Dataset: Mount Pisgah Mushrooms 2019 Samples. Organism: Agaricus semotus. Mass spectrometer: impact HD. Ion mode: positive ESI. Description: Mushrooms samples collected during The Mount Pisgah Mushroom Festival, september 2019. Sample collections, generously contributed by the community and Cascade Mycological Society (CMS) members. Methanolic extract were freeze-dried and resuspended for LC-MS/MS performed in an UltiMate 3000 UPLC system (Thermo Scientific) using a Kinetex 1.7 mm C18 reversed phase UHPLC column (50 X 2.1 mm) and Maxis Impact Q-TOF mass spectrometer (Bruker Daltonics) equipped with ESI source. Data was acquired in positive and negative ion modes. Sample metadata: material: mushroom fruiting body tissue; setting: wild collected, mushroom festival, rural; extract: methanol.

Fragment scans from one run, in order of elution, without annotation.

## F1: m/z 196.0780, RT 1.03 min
<m_z>150.0677 118.0384 121.0379 133.0397 135.0436 91.0233 107.0214 119.0449 105.0419 103.0254 118.0147 137.0342 108.0287 151.0711 134.0371 123.0543 95.0296 79.0228 109.0369 161.0390 122.0423 136.0481</m_z>
<y>999 643 518 287 257 197 189 162 128 116 102 99 96 86 85 77 72 66 65 60 59 50</y>

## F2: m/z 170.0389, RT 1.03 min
<m_z>115.0269 170.0389 142.0409 116.0303 141.0327 143.0446 140.0246</m_z>
<y>999 454 233 142 69 62 41</y>

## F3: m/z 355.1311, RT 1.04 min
<m_z>135.0300 89.0079 355.1315 125.0334 136.0337 107.0206 188.0515</m_z>
<y>999 339 256 93 91 64 43</y>

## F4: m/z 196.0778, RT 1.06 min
<m_z>150.0683 118.0381 121.0385 133.0396 135.0428 107.0215 119.0459 91.0238 103.0261 137.0347 108.0290 118.0145 105.0414 117.0304 123.0549 95.0308 151.0728 109.0364 161.0350 79.0233 122.0422 153.1172</m_z>
<y>999 626 414 312 285 175 166 162 154 139 124 114 112 75 72 71 70 69 60 58 53 53</y>

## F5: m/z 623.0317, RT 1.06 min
<m_z>623.0319 540.0041 477.9854 558.0132 393.9652 455.9830 475.9883 415.9652 541.0064 413.9711 331.9451 351.9496 457.9787 478.9796 395.9615 289.9297 269.9226 559.0158</m_z>
<y>999 713 280 245 172 147 109 90 86 80 73 66 56 42 38 38 37 36</y>

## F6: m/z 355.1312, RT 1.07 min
<m_z>135.0303 89.0082 355.1302 136.0334 125.0342 107.0208</m_z>
<y>999 434 297 108 70 65</y>

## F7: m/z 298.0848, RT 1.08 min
<m_z>136.0371 135.0306 89.0082 137.0383</m_z>
<y>999 197 112 66</y>

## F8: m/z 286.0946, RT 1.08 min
<m_z>91.0241 240.0858 162.0330 167.0634 223.0575 286.0951 186.0929 123.0171 268.1314 225.0762 241.0880 211.0582 151.0409 185.0860 242.1016 207.0635 92.0273 213.0761 147.0195 149.0240 163.0360 195.0582</m_z>
<y>999 753 522 190 158 155 153 151 149 130 123 117 117 107 106 102 102 96 86 77 75 74</y>

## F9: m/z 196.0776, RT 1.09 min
<m_z>150.0687 118.0385 121.0394 135.0432 91.0242 119.0456 133.0386 107.0215 105.0419 103.0262 137.0356 118.0141 151.0706 134.0382 108.0285 123.0548 161.0369 153.1146 109.0363 77.0058 95.0256</m_z>
<y>999 723 462 332 215 212 207 162 156 133 132 127 119 79 70 64 63 61 50 45 44</y>

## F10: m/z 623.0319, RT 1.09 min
<m_z>623.0317 540.0031 477.9851 558.0142 393.9635 455.9826 475.9883 413.9701 331.9432 541.0062 415.9643 351.9491 559.0177 287.9358 457.9765 478.9854 269.9242 353.9456</m_z>
<y>999 757 277 269 167 146 142 117 98 86 83 49 40 39 38 38 37 35</y>

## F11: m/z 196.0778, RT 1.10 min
<m_z>150.0682 118.0382 121.0383 133.0399 135.0424 119.0451 91.0237 103.0263 107.0210 137.0355 118.0143 151.0699 108.0281 109.0372 95.0307 122.0409 105.0413 161.0384 93.0406 123.0521 106.0392 153.1176</m_z>
<y>999 589 478 336 233 196 173 134 127 121 119 91 89 87 72 67 67 61 56 54 51 44</y>

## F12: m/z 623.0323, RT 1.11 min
<m_z>623.0319 540.0034 477.9854 558.0159 455.9820 475.9880 393.9637 415.9657 413.9709 541.0057 331.9433 351.9509 457.9792 289.9323</m_z>
<y>999 747 267 229 152 137 135 101 98 87 77 49 48 41</y>

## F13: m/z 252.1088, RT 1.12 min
<m_z>107.0212 188.0876 79.0222 120.0545 87.0135 146.0365 103.0262 105.0400 131.0600 149.0371 174.0714 86.0287 110.0410 143.0609 110.0692 162.0695 97.0354 165.0473</m_z>
<y>999 239 221 187 152 74 63 62 58 57 52 50 50 47 44 43 42 41</y>

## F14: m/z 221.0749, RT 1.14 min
<m_z>203.0629 134.0348 161.0487 175.0657 158.0373 120.0180 106.0366 92.0197 121.0257 130.0405 132.0186 204.0644 122.0338 104.0214 93.0248 186.0707 133.0486 135.0351 185.0624 91.0237 165.0320 147.0675</m_z>
<y>999 983 849 552 407 388 374 343 323 303 145 130 126 101 100 97 95 92 90 89 88 88</y>

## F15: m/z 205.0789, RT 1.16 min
<m_z>118.0383 146.0362 143.0486 144.0566 132.0556 142.0408 170.0379 130.0402 115.0272 159.0689 188.0506 117.0316 91.0241 132.0192 119.0418 178.0289 160.0534 147.0396 145.0609 155.0361</m_z>
<y>999 929 401 391 298 224 202 165 157 153 139 129 109 80 78 67 66 58 44 43</y>

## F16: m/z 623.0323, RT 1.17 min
<m_z>623.0314 540.0029 477.9840 558.0153 475.9894 455.9809 393.9641 415.9641 413.9713 541.0083 331.9422 351.9496 289.9293 457.9803 291.9232 287.9347</m_z>
<y>999 745 276 217 151 130 120 84 81 78 67 63 54 46 39 38</y>

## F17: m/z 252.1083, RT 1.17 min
<m_z>107.0209 120.0547 188.0883 79.0222 108.0234 131.0251 87.0136 146.0373 103.0256 105.0413 149.0355 121.0013 234.0986 86.0297 92.0210 170.0743 104.0421 136.0549 91.0249 94.0369 84.0490 106.0355</m_z>
<y>999 316 230 206 112 102 100 97 95 81 73 70 67 58 56 54 54 47 46 45 41 41</y>

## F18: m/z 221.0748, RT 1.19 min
<m_z>203.0627 134.0356 161.0481 175.0658 106.0373 158.0376 120.0181 130.0403 92.0198 121.0258 132.0203 135.0373 122.0328 94.0349 133.0507 123.0653 147.0678 131.0350 132.0427 157.0541 204.0648 121.0504</m_z>
<y>999 725 694 424 362 336 295 288 278 178 101 97 91 90 73 71 70 66 64 62 62 60</y>

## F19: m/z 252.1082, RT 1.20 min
<m_z>107.0209 120.0544 188.0860 79.0229 146.0353 131.0243 121.0384 87.0126 110.0419 155.0610 129.0417 136.0494 170.0749 105.0417 94.0346 86.0656 103.0235 77.0075 137.0496 135.0178 95.0319 186.0324</m_z>
<y>999 513 285 226 156 147 132 124 111 91 89 83 82 82 76 76 72 71 66 59 58 58</y>

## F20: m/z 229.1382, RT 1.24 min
<m_z>116.0438 86.0658 70.0317 210.0728 104.0216 227.1016 196.0886 72.0478 211.0773 202.0777 94.0357 89.0071</m_z>
<y>999 389 337 276 154 149 93 67 53 50 47 41</y>

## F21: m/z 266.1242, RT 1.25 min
<m_z>84.9972 136.0368 120.0538 105.0045 212.9897 266.1218 207.0481 248.0967 144.0775 105.0415 128.0432 194.9758 231.0004 183.0904 134.0712 164.0490 122.0328 182.0610 121.0579 108.0156 151.0096 145.0541</m_z>
<y>999 892 510 307 161 128 111 105 102 101 101 99 96 91 86 80 79 79 73 71 68 67</y>

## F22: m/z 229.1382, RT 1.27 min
<m_z>116.0435 86.0657 210.0741 70.0319 227.1022 196.0887 104.0209 211.0764 89.0081 72.0477 229.1365 106.0360 94.0350</m_z>
<y>999 432 419 297 200 111 96 75 74 54 50 46 44</y>

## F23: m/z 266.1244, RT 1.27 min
<m_z>84.9975 136.0370 105.0060 120.0551 207.0466 122.0330 212.9902 144.0779 128.0443 194.9782 180.0799 87.0135 98.9473 162.0688 176.9647 134.0702 266.1248 230.9981 248.0975 79.0228 105.0398 148.0503</m_z>
<y>999 535 310 298 160 122 106 105 94 90 88 88 82 81 74 73 71 69 68 60 59 58</y>

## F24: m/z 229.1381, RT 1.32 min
<m_z>116.0435 210.0735 86.0655 70.0316 227.1005 104.0204 72.0476 211.0767 89.0081 106.0362 94.0351 117.0462 180.0585 95.0190 124.0508 182.1105</m_z>
<y>999 795 357 300 299 260 125 118 107 78 76 61 52 50 48 41</y>

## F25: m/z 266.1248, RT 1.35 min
<m_z>84.9972 136.0371 120.0546 105.0053 144.0776 207.0479 194.9773 231.0002 128.0445 212.9890 183.0923 123.0189 121.0021 266.1261 91.0230 137.0385 146.0362 108.0175 164.0484 110.0397 122.0337 84.0494</m_z>
<y>999 351 296 262 102 91 83 82 74 71 67 67 64 63 57 55 54 54 54 52 48 46</y>

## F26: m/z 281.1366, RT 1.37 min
<m_z>91.0243 117.0428 120.0547 84.0134 152.0839 105.0415 197.1106 130.0244 279.1221 110.0427 165.0800 83.0290 136.0595 263.1254 107.0232 103.0265 264.1075 118.0454 218.1017 217.1169 120.0254 195.0964</m_z>
<y>999 559 499 299 253 186 185 176 138 131 128 122 113 106 101 100 96 96 96 93 87 87</y>

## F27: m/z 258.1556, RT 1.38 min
<m_z>84.9972 200.1087 154.0999 256.0933 137.0349 239.0649 149.0366 124.9741 104.0784 184.0557 170.0388 86.0655 124.0121 175.0664 211.0691 121.0389 86.0286 144.0781 87.0149 241.0658 199.0754 214.0721</m_z>
<y>999 557 521 494 346 341 335 324 257 243 196 185 166 164 164 153 129 128 120 120 116 110</y>

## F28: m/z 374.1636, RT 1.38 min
<m_z>180.0602 210.0732 227.1011 168.0588 182.0759 211.0798 181.0646 225.0849 167.0512 229.0935 228.1048 356.1481 192.0623 209.0876 212.0884 243.0727 110.0441 197.0869 156.0529 249.1431 169.0645 183.0789</m_z>
<y>999 527 485 453 380 255 186 178 169 128 118 112 111 108 89 76 73 64 57 52 52 51</y>

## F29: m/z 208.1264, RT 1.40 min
<m_z>208.1262 121.0749 93.0401 123.0549 149.0824 105.0413 148.0889 91.0237 140.0824 132.0562 137.0718 166.1005 122.0731 105.0061 178.1250 110.0438 124.0566 95.0558 149.0374 107.0567 180.0918 133.0602</m_z>
<y>999 910 302 285 199 195 191 166 155 121 117 95 95 86 83 81 78 73 71 66 62 55</y>

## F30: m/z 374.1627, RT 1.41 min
<m_z>180.0601 210.0737 227.1013 168.0588 182.0755 225.0865 181.0648 167.0512 211.0820 192.0607 356.1501 229.0909 228.1027 110.0448 212.0871 183.0808 209.0712 129.0792 86.0649 272.1259 339.1230 372.2038</m_z>
<y>999 540 500 354 326 219 208 189 180 129 123 102 80 78 76 68 52 50 48 48 47 44</y>

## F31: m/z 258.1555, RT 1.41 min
<m_z>84.9977 154.0993 137.0345 149.0357 124.9734 200.1099 98.0305 104.0791 184.0539 256.0942 124.0153 121.0384 86.0658 199.0748 258.1519 175.0654 170.0373 135.0199 110.0431 218.0749 95.0203 239.0650</m_z>
<y>999 738 618 552 509 390 287 285 283 261 220 212 201 200 199 174 164 137 136 129 124 123</y>

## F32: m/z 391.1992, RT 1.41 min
<m_z>230.1227 355.1781 307.1533 212.1109 116.0431 231.1256 164.0859 309.1681 194.0963 248.1360 308.1539 373.1891 216.1055 86.0653 184.0759 356.1787 242.0802 389.1590 140.0442 120.0548 391.2013</m_z>
<y>999 308 284 171 126 103 100 86 80 74 72 69 60 55 51 47 46 42 41 41 40</y>

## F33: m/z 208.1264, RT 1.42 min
<m_z>208.1261 121.0747 93.0398 123.0546 148.0881 105.0418 140.0824 149.0823 122.0726 91.0245 137.0723 166.1009 180.0931 163.1004 178.1260 97.0353 132.0560 131.0588 95.0555 110.0435 133.0725 79.0230</m_z>
<y>999 890 380 237 183 171 151 151 138 134 124 122 111 98 92 83 80 79 78 76 61 58</y>

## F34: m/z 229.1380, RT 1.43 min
<m_z>210.0734 227.1013 104.0209 116.0435 211.0762 94.0358 86.0661 89.0084 70.0323 180.0594 105.0203 106.0374 124.0495 135.0286 156.0578</m_z>
<y>999 568 355 249 222 181 134 98 86 73 70 64 60 50 41</y>

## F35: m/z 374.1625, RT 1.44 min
<m_z>180.0603 227.1005 210.0725 168.0584 182.0764 225.0861 181.0636 229.0942 211.0798 167.0522 356.1519 228.1031 192.0608 169.0639 272.1249 212.0845 273.0562 209.0867 209.0684 197.0907 198.0733 230.0927</m_z>
<y>999 633 587 521 319 271 225 191 182 175 159 112 99 98 97 93 90 73 70 67 65 63</y>

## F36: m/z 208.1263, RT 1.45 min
<m_z>208.1258 121.0748 93.0398 123.0544 105.0414 149.0828 148.0884 91.0241 140.0823 137.0727 166.1010 122.0730 178.1259 163.1009 110.0435 180.0922 132.0551 95.0565 79.0222 131.0587 119.0587 150.0911</m_z>
<y>999 867 386 275 181 181 177 160 154 132 130 128 118 103 91 90 85 77 63 61 55 54</y>

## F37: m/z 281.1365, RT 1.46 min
<m_z>91.0240 120.0542 117.0433 84.0128 152.0824 105.0410 136.0533 134.0723 264.1101 176.0863 279.1191 197.1087 110.0434 263.1225 130.0375 92.0267 95.0551 165.0800 218.0982 118.0431 130.0235 194.0978</m_z>
<y>999 716 652 377 352 230 170 155 150 148 145 143 138 127 121 120 120 119 109 109 106 95</y>

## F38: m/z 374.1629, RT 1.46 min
<m_z>180.0607 210.0725 227.1001 168.0598 225.0853 182.0747 211.0801 167.0513 356.1530 181.0640 229.0939 272.1209 192.0601 273.0559 228.1025 193.0704 354.1347 212.0849 169.0626 209.0827 226.0913 84.0495</m_z>
<y>999 500 490 318 280 240 220 142 142 138 114 80 74 74 64 61 55 54 52 51 45 42</y>

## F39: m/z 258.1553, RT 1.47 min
<m_z>84.9980 200.1091 154.1000 175.0663 124.9734 137.0345 104.0787 149.0355 110.0440 199.0744 171.0401 124.0131 98.0306 184.0546 258.1539 86.0643 218.0750 146.0347 144.0768 256.1003 135.0575 156.0566</m_z>
<y>999 587 506 427 381 334 304 286 242 226 206 204 202 179 168 156 156 139 138 137 133 130</y>

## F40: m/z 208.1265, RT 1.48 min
<m_z>208.1265 121.0748 93.0402 105.0415 123.0542 149.0828 148.0885 91.0243 140.0827 122.0735 166.1011 137.0721 178.1265 180.0921 110.0442 79.0225 163.1025 107.0574 95.0562 133.0739 132.0554 131.0591</m_z>
<y>999 916 446 236 230 195 167 165 162 143 110 97 95 93 89 87 82 77 76 67 65 60</y>

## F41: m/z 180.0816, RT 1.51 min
<m_z>120.0540 103.0258 91.0240 121.0584 77.0063 95.0191 93.0410 121.0378 118.0399</m_z>
<y>999 473 134 70 62 54 49 46 41</y>

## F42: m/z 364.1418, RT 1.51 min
<m_z>172.0552 144.0562 158.0372 217.0803 159.0453 135.0299 218.0646 200.0517 146.0356 173.0581 120.0556 84.0126 130.0417 131.0235 219.0715 216.0879 118.0368 185.0784 346.1277 117.0412 283.0983 184.0550</m_z>
<y>999 344 294 286 254 241 219 199 182 143 137 131 130 129 116 108 105 105 91 89 88 81</y>

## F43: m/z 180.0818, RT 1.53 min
<m_z>120.0544 103.0259 91.0241 121.0569 93.0396 105.0124 121.0385 77.0058 104.0293</m_z>
<y>999 554 138 113 86 63 60 49 44</y>

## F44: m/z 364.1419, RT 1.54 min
<m_z>172.0541 158.0382 135.0294 144.0564 217.0791 218.0637 159.0444 146.0361 219.0737 130.0384 173.0590 200.0517 145.0420 131.0271 120.0529 136.0353 156.0533 117.0470 135.0660 84.0129 185.0773 283.0937</m_z>
<y>999 377 247 233 229 200 198 181 116 112 103 101 88 86 79 65 56 52 49 48 48 47</y>

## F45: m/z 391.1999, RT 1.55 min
<m_z>230.1226 307.1526 355.1765 212.1088 164.0854 116.0437 231.1258 194.0968 308.1571 229.1375 216.0894 120.0539 159.0692 140.0440 309.1707 242.0920 248.1346 170.0593 86.0672 373.1865</m_z>
<y>999 397 238 121 114 113 97 94 85 84 72 62 58 57 56 53 47 47 44 43</y>

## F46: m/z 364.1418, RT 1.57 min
<m_z>172.0552 158.0377 217.0797 144.0581 146.0367 135.0300 218.0638 159.0440 200.0516 219.0713 173.0576 184.0548 118.0405 110.0421 129.0789 337.1963 84.0137 148.0533 145.0618 216.0834 120.0528 116.0442</m_z>
<y>999 348 297 247 222 206 156 104 93 93 84 81 67 66 63 60 59 57 55 52 49 49</y>

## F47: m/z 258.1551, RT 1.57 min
<m_z>84.9969 154.0998 200.1097 98.0292 124.9752 171.0404 125.0695 258.1522 184.0524 104.0781 242.0515 199.0748 218.0748 175.0661 124.0133 239.0643 256.1068 86.0669 84.0493 224.0656 137.0357 197.0921</m_z>
<y>999 794 610 387 356 334 289 266 264 250 241 214 213 209 195 160 158 151 149 144 137 130</y>

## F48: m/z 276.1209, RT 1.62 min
<m_z>216.0844 198.0730 170.0751 153.0470 128.0443 105.0056 110.0321 181.0450 217.0885 199.0753 144.0575 129.0458 171.0596 106.0368 82.0335 188.0535 180.0605 171.0766 146.0353 143.0598 155.0520</m_z>
<y>999 615 319 218 215 137 129 123 119 117 89 59 57 56 52 51 46 46 42 41 40</y>

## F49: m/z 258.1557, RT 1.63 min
<m_z>84.9975 154.0993 124.9739 242.0531 200.1096 104.0785 98.0307 184.0531 192.0840 124.0116 170.0410 125.0724 171.0397 86.0299 110.0432 128.0453 199.0767 258.1549 86.0667 256.1235 120.0543 97.0348</m_z>
<y>999 601 408 385 317 279 237 234 210 170 167 162 146 141 140 138 134 134 127 123 120 110</y>

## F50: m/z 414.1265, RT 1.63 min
<m_z>250.0384 267.0644 164.0309 135.0012 251.0422 182.0417 140.0436 145.0361 147.0034 268.0681 136.0375 84.0139 106.0367 110.0443 269.0600 138.9965 252.0363 293.0830 136.0047 137.0195 162.0191 275.0728</m_z>
<y>999 552 385 294 211 132 119 115 114 112 101 97 93 71 60 59 57 56 54 54 54 51</y>

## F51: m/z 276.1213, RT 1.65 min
<m_z>216.0842 198.0725 170.0747 153.0467 128.0443 105.0049 110.0322 199.0753 181.0439 217.0866 144.0578 171.0753 129.0446 106.0374 188.0522 143.0616 146.0356 120.0546 180.0595 82.0335 120.0189 188.0877</m_z>
<y>999 653 328 250 235 181 115 102 94 89 78 68 67 60 59 57 55 54 47 42 42 40</y>

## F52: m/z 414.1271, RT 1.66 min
<m_z>250.0389 267.0662 164.0307 135.0008 182.0431 251.0409 140.0443 147.0037 138.9964 106.0369 145.0375 84.0137 321.0784 268.0691 293.0826 130.0268 269.0607 252.0349 225.1067 136.0371 333.0786 412.1774</m_z>
<y>999 607 449 320 200 160 145 124 108 96 94 81 80 74 68 57 56 55 55 54 49 40</y>

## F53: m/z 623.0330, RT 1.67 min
<m_z>623.0318 540.0039 477.9844 558.0154 475.9914 393.9622 455.9824 541.0102 413.9697 415.9657 331.9427 351.9486 289.9305 457.9782 269.9247</m_z>
<y>999 726 284 236 168 145 143 90 84 70 67 51 50 45 43</y>

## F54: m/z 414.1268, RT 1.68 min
<m_z>250.0379 267.0652 164.0316 135.0015 182.0436 251.0417 268.0680 147.0022 140.0452 145.0380 106.0369 130.0241 138.9963 136.0363 122.9988 252.0368 183.0455 185.0734 293.0837 221.0594 116.0423 269.0626</m_z>
<y>999 641 366 283 203 193 160 136 99 90 90 83 81 70 61 55 49 46 45 42 41 41</y>

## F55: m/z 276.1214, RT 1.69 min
<m_z>216.0841 198.0723 170.0756 153.0469 128.0432 105.0046 110.0320 217.0870 146.0370 181.0443 144.0569 129.0438 171.0621 188.0511 199.0757 180.0603 143.0605 82.0334 120.0178 120.0549 133.0267 106.0379</m_z>
<y>999 678 360 259 239 167 148 130 110 104 83 79 79 79 71 62 57 54 50 48 41 41</y>

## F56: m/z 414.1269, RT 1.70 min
<m_z>250.0377 267.0653 164.0308 135.0019 182.0441 147.0029 251.0407 140.0454 145.0373 106.0373 138.9962 268.0677 130.0243 293.0822 165.0352 123.0009 86.0644 252.0398 197.1092 333.0782 136.0048 84.0146</m_z>
<y>999 626 432 263 131 127 126 113 110 106 81 78 76 66 66 63 57 53 49 48 48 47</y>

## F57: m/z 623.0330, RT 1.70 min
<m_z>623.0317 540.0032 477.9850 558.0144 475.9892 393.9641 455.9824 415.9665 413.9704 331.9454 541.0101 351.9524 353.9470 457.9756 329.9462</m_z>
<y>999 784 279 230 161 142 119 108 100 82 65 64 45 42 37</y>

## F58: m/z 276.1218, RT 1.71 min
<m_z>216.0846 198.0723 170.0749 128.0440 153.0471 217.0872 110.0325 105.0059 181.0431 129.0454 144.0575 199.0753 146.0361 188.0498 120.0541 171.0743 171.0602 143.0621 180.0595 106.0368 132.0556 155.0500</m_z>
<y>999 670 302 255 197 178 170 156 100 92 84 83 82 73 71 66 63 57 56 52 42 40</y>

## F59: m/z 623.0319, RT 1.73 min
<m_z>623.0320 540.0036 558.0131 477.9858 475.9892 393.9642 455.9817 415.9663 413.9689 541.0090 331.9445 351.9512 457.9779 289.9294</m_z>
<y>999 711 231 222 177 124 122 102 97 70 69 52 46 35</y>

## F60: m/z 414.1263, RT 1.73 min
<m_z>250.0386 267.0662 164.0312 135.0019 106.0369 140.0440 147.0029 182.0425 145.0360 251.0443 197.1087 70.0314 252.0332 136.0378 116.0448 268.0678 162.0199 110.9982 138.9986 123.0287 130.0238 156.0553</m_z>
<y>999 585 404 301 191 163 161 128 125 114 104 100 97 90 86 74 72 70 66 66 59 58</y>

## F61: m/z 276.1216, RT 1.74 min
<m_z>216.0845 198.0726 170.0757 128.0453 153.0466 105.0051 217.0868 181.0445 110.0322 144.0567 146.0367 188.0517 199.0754 180.0590 120.0540 106.0362 171.0619 129.0467 143.0599 154.0510 120.0185 155.0516</m_z>
<y>999 649 410 281 219 190 169 151 150 134 120 119 113 105 92 82 73 70 68 53 52 45</y>

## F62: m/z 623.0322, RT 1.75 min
<m_z>623.0317 540.0037 477.9849 558.0161 393.9638 455.9827 475.9882 413.9709 541.0047 331.9422 415.9668 351.9505 289.9297 457.9796 559.0248 333.9398 373.9530 353.9452</m_z>
<y>999 864 357 270 195 190 176 125 103 90 84 76 65 47 44 43 41 40</y>

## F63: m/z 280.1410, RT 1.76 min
<m_z>84.9968 120.0542 91.0238 280.1420 144.0779 197.1084 105.0412 110.0427 218.0901 103.0249 233.1122 84.0498 198.0714 195.0954 131.0583 86.0282 221.0666 238.0697 119.0572 83.0285 121.0560 216.0855</m_z>
<y>999 723 288 271 182 169 109 92 87 80 78 77 76 75 74 73 72 67 64 64 63 63</y>
